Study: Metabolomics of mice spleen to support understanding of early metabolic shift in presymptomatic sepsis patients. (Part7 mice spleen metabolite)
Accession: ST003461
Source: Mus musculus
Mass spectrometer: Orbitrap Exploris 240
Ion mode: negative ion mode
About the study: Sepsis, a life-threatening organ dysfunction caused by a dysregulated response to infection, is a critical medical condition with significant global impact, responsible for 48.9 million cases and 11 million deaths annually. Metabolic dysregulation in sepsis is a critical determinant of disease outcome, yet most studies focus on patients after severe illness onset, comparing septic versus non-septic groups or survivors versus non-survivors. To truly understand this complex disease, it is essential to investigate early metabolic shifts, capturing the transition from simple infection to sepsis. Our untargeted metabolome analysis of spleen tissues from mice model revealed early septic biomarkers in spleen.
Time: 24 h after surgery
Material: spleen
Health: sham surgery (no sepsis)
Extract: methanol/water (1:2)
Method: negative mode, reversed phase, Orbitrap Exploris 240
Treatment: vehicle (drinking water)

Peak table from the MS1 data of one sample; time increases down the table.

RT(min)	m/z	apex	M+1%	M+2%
5.41	177.957	1.4e5	-	-
5.41	197.902	1.3e5	-	-
5.41	205.840	1.3e5	-	-
5.41	256.955	1.3e5	-	-
5.41	207.837	1.3e5	-	-
5.41	326.830	1.2e5	10	33
5.41	307.856	1.2e5	-	-
5.41	819.428	1.1e5	-	-
5.41	221.843	1.1e5	-	-
5.41	185.845	1.0e5	-	-
5.41	258.916	8.4e4	-	-
5.41	197.890	8.2e4	-	-
5.41	681.862	8.0e4	88	-
5.41	193.877	7.8e4	-	-
5.41	123.902	7.7e4	-	-
5.41	192.993	7.2e4	-	-
5.41	149.887	7.1e4	-	-
5.41	167.928	7.0e4	-	-
5.41	240.855	6.1e4	-	-
5.41	257.819	5.6e4	-	-
5.41	275.880	5.3e4	-	-
5.41	161.850	5.3e4	-	-
5.41	219.863	5.2e4	-	-
5.41	163.847	4.8e4	-	-
5.41	213.915	4.5e4	-	-
5.41	129.867	4.5e4	-	-
5.41	209.834	4.4e4	-	-
5.42	126.881	2.6e5	-	-
5.42	187.861	1.5e5	-	-
5.42	238.858	1.0e5	-	-
5.42	470.238	6.8e4	-	-
5.42	223.902	5.4e4	-	-
5.42	199.899	5.2e4	-	-
5.42	243.890	4.4e4	-	-
5.43	389.984	3.1e5	19	59
5.43	400.013	2.5e5	19	34
5.43	459.930	2.1e5	36	54
5.43	410.042	2.0e5	23	-
5.43	226.120	1.9e5	-	-
5.43	469.959	1.5e5	-	-
5.43	479.988	1.3e5	-	-
5.43	581.270	9.2e4	-	-
5.43	932.460	8.0e4	-	-
5.43	434.990	7.8e4	-	-
5.43	365.044	7.8e4	-	-
5.43	343.235	6.9e4	-	-
5.43	221.093	6.9e4	-	-
5.43	471.956	5.2e4	-	-
5.43	355.016	4.6e4	-	-
5.44	233.097	1.2e5	-	-
5.44	696.297	9.5e4	-	-
5.44	745.375	9.4e4	-	-
5.44	357.961	8.7e4	-	-
5.44	412.934	7.1e4	-	-
5.44	511.793	6.8e4	27	-
5.44	359.958	6.0e4	-	-
5.46	341.085	3.6e5	10	-
5.46	374.959	3.0e5	13	65
5.46	443.262	2.7e5	-	-
5.46	316.188	2.5e5	12	-
5.46	286.071	2.0e5	-	-
5.46	489.268	2.0e5	-	-
5.46	479.239	1.5e5	-	-
5.46	364.087	1.4e5	-	-
5.46	718.381	7.9e4	-	-
5.46	471.051	7.7e4	-	-
5.46	506.259	7.2e4	-	-
5.46	274.141	7.1e4	-	-
5.46	673.354	7.0e4	-	-
5.46	461.022	6.3e4	-	-
5.46	381.155	6.3e4	-	-
5.46	288.068	5.4e4	-	-
5.46	459.171	5.4e4	-	-
5.46	408.095	4.9e4	-	-
5.47	213.088	2.1e5	-	-
5.47	379.023	1.6e5	-	-
5.47	245.114	1.6e5	-	-
5.47	378.016	1.5e5	-	-
5.47	367.987	1.1e5	-	-
5.47	403.963	8.1e4	-	-
5.47	258.146	8.0e4	-	-
5.47	481.079	7.8e4	-	-
5.47	357.214	5.3e4	-	-
5.47	405.960	5.0e4	-	-
5.48	170.871	2.4e5	-	-
5.48	164.836	1.8e5	-	-
5.48	359.183	1.4e5	-	-
5.48	189.858	8.8e4	-	-
5.48	231.871	8.2e4	-	-
5.48	92.920	7.8e4	-	-
5.48	153.900	7.2e4	-	-
5.48	168.836	5.4e4	-	-
5.48	148.879	4.5e4	-	-
5.49	125.873	3.9e5	-	-
5.49	170.833	8.8e4	-	-
5.49	172.830	5.6e4	-	-
5.49	197.808	5.1e4	-	-
5.50	286.177	3.9e5	-	-
5.50	307.016	1.8e5	-	-
5.50	363.050	8.2e4	-	-
5.50	385.031	6.9e4	-	-
5.51	308.024	3.0e5	12	30
5.51	503.101	2.1e5	24	30
5.51	273.055	1.5e5	-	-
5.51	272.125	1.4e5	-	-
5.51	475.983	1.4e5	-	-
5.51	744.390	1.4e5	-	-
5.51	352.100	1.1e5	-	-
5.51	130.944	1.0e5	-	-
5.51	299.992	9.3e4	-	-
5.51	511.134	8.4e4	-	-
5.51	776.359	6.9e4	-	-
5.51	638.364	6.3e4	-	-
5.51	326.060	4.6e4	-	-
5.52	125.036	2.5e5	-	-
5.52	267.080	2.1e5	-	-
5.52	129.019	2.0e5	-	-
5.52	459.210	2.0e5	-	-
5.52	297.995	1.7e5	-	-
5.52	617.298	1.6e5	-	-
5.52	162.982	1.6e5	-	-
5.52	461.220	1.5e5	-	-
5.52	242.080	1.3e5	-	-
5.52	443.161	1.2e5	-	-
5.52	405.073	9.8e4	-	-
5.52	591.107	9.6e4	-	-
5.52	154.089	9.3e4	-	-
5.52	463.982	8.9e4	-	-
5.52	302.080	8.8e4	-	-
5.52	435.147	8.7e4	-	-
5.52	467.124	8.7e4	-	-
5.52	199.007	8.3e4	-	-
5.52	512.123	7.5e4	-	-
5.52	85.030	7.0e4	-	-
5.52	316.057	6.9e4	-	-
5.52	240.109	6.4e4	-	-
5.52	313.085	6.2e4	-	-
5.52	151.051	6.1e4	-	-
5.52	288.156	6.1e4	-	-
5.52	360.177	6.0e4	-	-
5.52	203.074	5.9e4	-	-
5.52	203.087	5.8e4	-	-
5.52	180.034	5.6e4	-	-
5.53	536.085	3.2e5	32	-
5.53	572.062	2.2e5	27	31
5.53	329.057	2.0e5	-	-
5.53	486.938	1.2e5	-	-
5.53	331.115	9.8e4	-	-
5.53	341.008	8.2e4	-	-
5.53	300.066	8.2e4	-	-
5.53	110.976	7.8e4	-	-
5.53	171.116	7.6e4	-	-
5.53	369.942	6.1e4	-	-
5.53	201.071	5.5e4	-	-
5.53	398.086	5.4e4	-	-
5.54	399.083	1.8e5	-	-
5.54	384.010	1.2e5	-	-
5.54	403.921	1.0e5	-	-
5.54	401.925	7.8e4	-	-
5.54	388.954	7.3e4	-	-
5.54	373.981	6.6e4	-	-
5.54	321.067	5.5e4	-	-
5.54	332.183	5.3e4	-	-
5.56	320.173	4.1e5	13	-
5.56	482.123	3.1e5	20	-
5.56	371.266	2.1e5	-	-
5.56	495.050	2.0e5	-	-
5.56	274.141	1.3e5	-	-
5.56	459.074	7.6e4	-	-
5.56	723.309	7.6e4	-	-
5.56	392.128	6.9e4	-	-
5.56	301.152	6.5e4	-	-
5.57	419.047	3.2e5	-	-
5.57	406.162	3.0e5	-	-
5.57	601.197	2.2e5	-	-
5.57	147.045	2.2e5	-	-
5.57	351.005	1.7e5	-	-
5.57	318.167	1.1e5	-	-
5.57	375.225	1.0e5	-	-
5.57	213.124	1.0e5	-	-
5.57	232.059	8.8e4	-	-
5.57	575.006	8.6e4	-	-
5.57	416.252	7.8e4	-	-
5.57	297.978	5.7e4	-	-
5.57	421.927	5.3e4	-	-
5.57	293.939	5.1e4	-	-
5.57	141.936	4.4e4	-	-
5.58	265.004	4.2e5	-	-
5.58	445.120	3.9e5	-	-
5.58	289.945	3.7e5	-	-
5.58	418.039	2.9e5	-	-
5.58	467.933	2.8e5	28	-
5.58	542.061	2.6e5	26	-
5.58	426.073	2.6e5	32	-
5.58	697.347	2.5e5	-	-
5.58	291.942	2.4e5	-	-
5.58	713.223	2.2e5	-	-
5.58	695.312	2.2e5	-	-
5.58	497.064	1.9e5	-	-
5.58	496.055	1.7e5	-	-
5.58	318.010	1.6e5	-	-
5.58	810.340	1.3e5	-	-
5.58	302.172	1.3e5	-	-
5.58	312.951	1.0e5	-	-
5.58	472.078	1.0e5	-	-
5.58	254.976	1.0e5	-	-
5.58	322.980	1.0e5	-	-
5.58	355.000	1.0e5	-	-
5.58	253.968	9.3e4	-	-
5.58	388.199	8.9e4	-	-
5.58	420.034	8.8e4	-	-
5.58	280.041	7.3e4	-	-
5.58	326.992	7.1e4	-	-
5.58	308.007	7.1e4	-	-
5.58	374.049	6.1e4	-	-
5.58	315.168	5.8e4	-	-
5.58	297.939	5.1e4	-	-
5.58	263.997	4.7e4	-	-
5.58	483.294	4.5e4	-	-
5.58	465.938	4.4e4	-	-
5.59	501.080	3.5e5	42	35
5.59	361.105	2.3e5	-	-
5.59	298.965	1.9e5	-	-
5.59	244.130	1.8e5	-	-
5.59	302.136	1.6e5	-	-
5.59	377.989	1.2e5	-	-
5.59	455.933	1.1e5	-	-
5.59	584.121	1.1e5	-	-
5.59	367.960	1.1e5	-	-
5.59	306.999	9.2e4	-	-
5.59	359.194	9.0e4	-	-
5.59	300.963	6.1e4	-	-
5.59	441.045	5.3e4	-	-
5.59	473.187	5.2e4	-	-
5.59	245.097	4.6e4	-	-
5.59	630.866	4.6e4	-	-
5.59	314.948	4.4e4	-	-
5.60	553.293	2.4e5	58	-
5.60	371.977	1.9e5	-	-
5.60	337.008	1.5e5	-	-
5.60	373.974	1.3e5	-	-
5.60	347.037	1.2e5	-	-
5.60	372.985	1.1e5	-	-
5.60	346.029	7.5e4	-	-
5.60	374.981	7.3e4	-	-
5.60	288.937	7.2e4	-	-
5.60	600.373	5.9e4	-	-
5.61	400.170	3.0e5	-	-
5.61	544.293	1.1e5	-	-
5.61	322.154	8.4e4	-	-
5.61	415.232	5.6e4	-	-
5.61	349.173	5.1e4	-	-
5.61	479.211	5.0e4	-	-
5.62	258.146	2.7e5	-	-
5.62	137.899	2.2e5	-	-
5.62	127.870	2.1e5	-	-
5.62	155.874	1.8e5	-	-
5.62	164.836	1.7e5	-	-
5.62	187.861	1.4e5	-	-
5.62	452.192	1.0e5	-	-
5.62	189.858	8.6e4	-	-
5.62	170.833	8.2e4	-	-
5.62	530.208	8.1e4	-	-
5.62	163.847	5.0e4	-	-
5.62	133.907	4.8e4	-	-
5.62	158.908	4.7e4	-	-
5.62	210.884	4.5e4	-	-
5.63	346.047	2.3e5	-	-
5.63	239.903	2.2e5	-	-
5.63	336.018	1.7e5	-	-
5.63	316.152	1.5e5	-	-
5.63	325.990	1.2e5	-	-
5.63	157.872	1.2e5	-	-
5.63	185.845	1.1e5	-	-
5.63	207.837	1.0e5	-	-
5.63	346.209	9.9e4	-	-
5.63	231.871	7.9e4	-	-
5.63	327.987	7.6e4	-	-
5.63	338.015	6.0e4	-	-
5.63	291.021	4.9e4	-	-
5.63	172.830	4.9e4	-	-
5.63	301.049	4.8e4	-	-
5.64	432.003	1.5e5	-	-
5.64	421.974	1.0e5	-	-
5.64	288.157	9.6e4	-	-
5.64	766.349	8.6e4	-	-
5.64	691.333	8.4e4	37	-
5.64	332.183	7.3e4	-	-
5.64	339.838	6.0e4	-	-
5.64	240.855	5.5e4	-	-
5.64	257.819	4.8e4	-	-
5.64	402.149	4.8e4	-	-
5.65	381.163	1.9e5	-	-
5.65	318.167	1.7e5	-	-
5.65	442.032	1.5e5	-	-
5.65	274.141	1.2e5	-	-
5.66	414.029	9.5e4	-	-
5.66	404.000	7.1e4	-	-
5.66	405.996	4.7e4	-	-
5.68	407.194	4.0e5	21	-
5.68	317.126	2.7e5	-	-
5.68	396.127	1.6e5	-	-
5.68	424.058	1.4e5	-	-
5.68	379.060	7.9e4	-	-
5.68	609.337	7.6e4	-	-
5.68	379.175	5.3e4	-	-
5.68	457.192	4.9e4	-	-
5.69	331.112	3.4e5	-	-
5.69	341.984	2.5e5	-	-
5.69	308.005	1.5e5	-	-
5.69	317.045	1.4e5	-	-
5.69	343.981	1.4e5	-	-
5.69	272.162	1.2e5	-	-
5.69	399.273	1.2e5	-	-
5.69	307.016	1.1e5	-	-
5.69	399.225	9.4e4	-	-
5.69	342.992	9.2e4	-	-
5.69	285.107	9.2e4	-	-
5.69	380.230	8.9e4	-	-
5.69	319.045	7.2e4	-	-
5.69	292.130	6.6e4	-	-
5.69	271.039	5.3e4	-	-
5.69	385.032	4.9e4	-	-
5.69	218.117	4.5e4	-	-
5.69	360.177	4.5e4	-	-
5.70	436.134	7.5e4	-	-
5.70	322.141	7.0e4	-	-
5.70	329.183	6.3e4	-	-
5.70	910.941	4.9e4	-	-
5.70	416.969	4.6e4	-	-
5.71	153.900	7.6e4	-	-
5.71	511.793	5.6e4	32	-
5.72	231.135	3.2e5	-	-
5.72	217.866	2.2e5	-	-
5.72	430.181	1.7e5	28	-
5.72	221.843	9.4e4	-	-
5.72	595.182	6.4e4	-	-
5.72	163.929	6.0e4	-	-
5.72	308.864	5.9e4	-	-
5.72	168.836	5.2e4	-	-
5.72	563.245	4.9e4	-	-
5.72	210.950	4.6e4	-	-
5.73	215.869	3.6e5	-	-
5.73	227.894	2.5e5	-	-
5.73	229.874	2.3e5	-	-
5.73	207.931	2.0e5	-	-
5.73	197.902	1.1e5	-	-
5.73	373.209	8.1e4	-	-
5.73	257.914	7.5e4	-	-
5.73	163.941	5.8e4	-	-
5.73	346.162	5.8e4	-	-
5.73	330.052	5.4e4	-	-
5.73	320.023	5.2e4	-	-
5.73	312.118	4.9e4	-	-
5.74	125.873	3.3e5	-	-
5.74	344.183	2.2e5	16	-
5.74	389.053	1.9e5	14	-
5.74	379.024	1.3e5	-	-
5.74	358.123	1.3e5	-	-
5.74	338.184	1.2e5	-	-
5.74	256.955	1.2e5	-	-
5.74	368.995	9.5e4	-	-
5.74	248.887	9.4e4	-	-
5.74	134.988	7.3e4	-	-
5.74	344.055	7.1e4	-	-
5.74	370.992	5.9e4	-	-
5.74	219.863	5.1e4	-	-
5.74	452.177	4.7e4	-	-
5.74	374.159	4.5e4	-	-
5.75	881.513	3.4e5	91	-
5.75	904.516	2.3e5	88	-
5.75	183.848	1.5e5	-	-
5.75	219.845	1.3e5	-	-
5.75	238.858	1.1e5	-	-
5.75	205.840	9.8e4	-	-
5.75	371.266	8.4e4	-	-
5.75	207.919	6.6e4	-	-
5.75	453.786	4.7e4	-	-
5.76	126.881	3.1e5	-	-
5.76	487.118	1.0e5	-	-
5.76	387.102	8.3e4	-	-
5.76	580.286	7.2e4	-	-
5.76	309.109	5.8e4	-	-
5.77	273.109	2.8e5	13	-
5.77	373.123	9.4e4	-	-
5.77	424.058	8.2e4	-	-
5.77	357.214	6.2e4	-	-
5.77	369.031	6.0e4	-	-
5.77	358.047	5.8e4	-	-
5.77	393.128	5.4e4	-	-
5.77	349.026	5.3e4	-	-
5.77	302.172	4.8e4	-	-
5.79	593.311	3.9e5	70	-
5.79	358.198	1.6e5	17	-
5.79	290.115	1.4e5	-	-
5.79	403.068	1.2e5	-	-
5.79	393.040	1.1e5	-	-
5.79	372.139	8.2e4	-	-
5.80	507.131	3.9e5	-	-
5.80	543.108	2.7e5	-	-
